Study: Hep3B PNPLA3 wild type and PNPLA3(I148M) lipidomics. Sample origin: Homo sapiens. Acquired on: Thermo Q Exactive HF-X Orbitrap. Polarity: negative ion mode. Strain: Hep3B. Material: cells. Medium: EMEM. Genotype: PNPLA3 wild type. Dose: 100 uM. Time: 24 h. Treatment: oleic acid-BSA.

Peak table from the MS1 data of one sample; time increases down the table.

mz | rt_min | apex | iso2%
822.453 | 9.90 | 7.3e4 | -
356.144 | 9.90 | 4.3e4 | -
232.931 | 9.90 | 4.0e4 | -
837.548 | 9.92 | 1.2e5 | -
664.477 | 9.92 | 1.0e5 | -
872.467 | 9.92 | 9.2e4 | -
850.485 | 9.92 | 7.2e4 | -
866.452 | 9.92 | 6.5e4 | -
842.633 | 9.92 | 4.8e4 | -
763.562 | 9.93 | 1.8e5 | 16
300.096 | 9.93 | 9.5e4 | -
788.515 | 9.93 | 6.2e4 | -
718.482 | 9.95 | 2.5e5 | -
754.464 | 9.95 | 1.6e5 | -
384.935 | 9.95 | 7.0e4 | -
314.112 | 9.95 | 3.8e4 | -
676.493 | 9.97 | 5.2e4 | -
211.097 | 9.98 | 4.8e4 | -
911.509 | 9.98 | 4.1e4 | -
210.969 | 9.98 | 3.9e4 | -
1297.763 | 10.01 | 8.3e4 | -
740.524 | 10.01 | 8.0e4 | -
966.470 | 10.01 | 7.4e4 | -
595.325 | 10.01 | 5.9e4 | -
936.520 | 10.01 | 5.0e4 | -
927.523 | 10.01 | 4.7e4 | -
684.503 | 10.01 | 4.3e4 | -
1538.045 | 10.01 | 4.0e4 | -
730.548 | 10.02 | 1.2e5 | -
863.562 | 10.02 | 9.2e4 | -
529.390 | 10.02 | 8.3e4 | -
1109.695 | 10.02 | 5.8e4 | -
781.484 | 10.02 | 5.0e4 | -
269.212 | 10.02 | 5.0e4 | -
785.537 | 10.04 | 3.2e5 | -
748.488 | 10.04 | 2.9e5 | -
898.483 | 10.04 | 1.8e5 | -
876.501 | 10.04 | 1.5e5 | -
868.532 | 10.04 | 1.3e5 | -
892.466 | 10.04 | 9.0e4 | -
736.587 | 10.04 | 6.6e4 | -
960.458 | 10.04 | 5.6e4 | -
383.353 | 10.05 | 6.2e4 | -
267.010 | 10.05 | 4.1e4 | -
236.930 | 10.05 | 3.8e4 | -
862.559 | 10.07 | 2.0e5 | -
780.480 | 10.07 | 1.3e5 | -
207.088 | 10.07 | 9.4e4 | -
1588.058 | 10.07 | 9.1e4 | -
814.523 | 10.07 | 4.5e4 | -
242.994 | 10.07 | 4.1e4 | -
869.533 | 10.08 | 8.3e4 | -
876.572 | 10.08 | 5.8e4 | -
893.468 | 10.08 | 4.5e4 | -
759.563 | 10.10 | 2.1e5 | -
1204.641 | 10.10 | 8.5e4 | -
499.436 | 10.10 | 4.0e4 | -
1136.656 | 10.12 | 3.5e5 | 22
807.502 | 10.12 | 1.8e5 | -
817.687 | 10.12 | 7.9e4 | -
280.983 | 10.12 | 7.5e4 | -
1058.640 | 10.12 | 7.3e4 | -
824.123 | 10.12 | 5.7e4 | -
960.520 | 10.13 | 1.8e5 | -
1848.211 | 10.13 | 8.8e4 | -
1604.090 | 10.13 | 6.9e4 | -
206.141 | 10.13 | 4.7e4 | -
215.092 | 10.13 | 4.2e4 | -
954.503 | 10.14 | 1.1e5 | -
1028.508 | 10.14 | 9.2e4 | -
824.979 | 10.14 | 6.1e4 | -
312.172 | 10.14 | 5.3e4 | -
206.136 | 10.16 | 5.7e4 | -
271.228 | 10.16 | 5.4e4 | -
1022.490 | 10.16 | 4.9e4 | -
721.496 | 10.17 | 2.8e5 | -
895.535 | 10.17 | 1.4e5 | -
813.490 | 10.17 | 8.7e4 | -
619.467 | 10.17 | 7.1e4 | -
854.573 | 10.17 | 6.2e4 | -
1630.102 | 10.17 | 6.2e4 | -
239.129 | 10.17 | 4.7e4 | -
918.548 | 10.19 | 3.3e5 | -
1516.038 | 10.19 | 9.9e4 | -
788.519 | 10.19 | 7.4e4 | -
987.540 | 10.19 | 5.5e4 | -
264.934 | 10.19 | 5.3e4 | -
878.577 | 10.20 | 7.8e4 | -
730.698 | 10.20 | 5.6e4 | -
315.254 | 10.20 | 5.5e4 | -
940.454 | 10.20 | 5.3e4 | -
723.627 | 10.20 | 5.1e4 | -
871.533 | 10.22 | 1.8e5 | -
838.542 | 10.22 | 7.7e4 | -
873.470 | 10.22 | 7.6e4 | -
1543.056 | 10.23 | 1.1e5 | -
866.448 | 10.23 | 1.1e5 | -
736.131 | 10.23 | 7.6e4 | -
736.870 | 10.23 | 6.2e4 | -
409.311 | 10.25 | 4.8e4 | -
